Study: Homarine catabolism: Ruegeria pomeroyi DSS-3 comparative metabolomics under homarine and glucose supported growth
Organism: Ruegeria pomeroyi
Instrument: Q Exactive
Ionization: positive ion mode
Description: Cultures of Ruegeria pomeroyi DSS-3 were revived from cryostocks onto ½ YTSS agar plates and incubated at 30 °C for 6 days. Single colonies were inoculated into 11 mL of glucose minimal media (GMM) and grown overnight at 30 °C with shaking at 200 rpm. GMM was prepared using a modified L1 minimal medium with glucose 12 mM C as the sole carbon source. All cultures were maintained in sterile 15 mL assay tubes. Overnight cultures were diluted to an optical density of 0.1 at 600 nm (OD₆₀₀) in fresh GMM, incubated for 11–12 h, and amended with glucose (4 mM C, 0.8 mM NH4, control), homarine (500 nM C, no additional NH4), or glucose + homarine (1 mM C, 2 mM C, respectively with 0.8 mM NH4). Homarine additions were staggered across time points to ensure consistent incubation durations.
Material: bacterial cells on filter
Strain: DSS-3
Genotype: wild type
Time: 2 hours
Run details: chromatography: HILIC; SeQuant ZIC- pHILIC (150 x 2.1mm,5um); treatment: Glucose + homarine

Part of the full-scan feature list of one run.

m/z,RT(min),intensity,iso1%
228.1232,1.65,5.1e4,-
214.1437,1.65,4.7e4,-
520.3335,1.67,1.3e5,-
421.0803,1.67,1.3e5,-
354.1762,1.67,1.1e5,-
254.1598,1.67,1.1e5,-
416.2852,1.67,7.7e4,-
229.1993,1.67,6.4e4,-
250.1291,1.67,5.1e4,-
444.2803,1.67,4.9e4,-
125.0964,1.67,4.4e4,-
168.0656,1.67,4.2e4,-
133.0861,1.67,3.9e4,-
317.1598,1.67,3.2e4,-
416.1250,1.68,9.7e4,-
268.1648,1.68,9.1e4,-
170.1541,1.68,8.9e4,-
144.1384,1.68,8.8e4,-
461.2788,1.68,8.3e4,-
105.0339,1.68,8.2e4,-
237.1334,1.68,6.5e4,-
95.0861,1.68,6.3e4,-
177.1123,1.68,6.1e4,-
357.1523,1.68,5.9e4,-
328.2329,1.68,4.8e4,-
109.0652,1.68,4.2e4,-
162.1046,1.68,4.0e4,-
346.1860,1.68,3.8e4,-
340.1605,1.70,1.0e5,-
350.1813,1.70,8.9e4,-
198.1490,1.70,6.8e4,-
237.1698,1.70,6.7e4,-
191.1279,1.70,6.5e4,-
117.0913,1.70,5.6e4,-
130.1228,1.70,5.1e4,-
233.0786,1.70,5.0e4,-
298.1862,1.70,4.9e4,-
247.1178,1.70,4.8e4,-
317.1232,1.70,4.6e4,-
155.1067,1.70,4.3e4,-
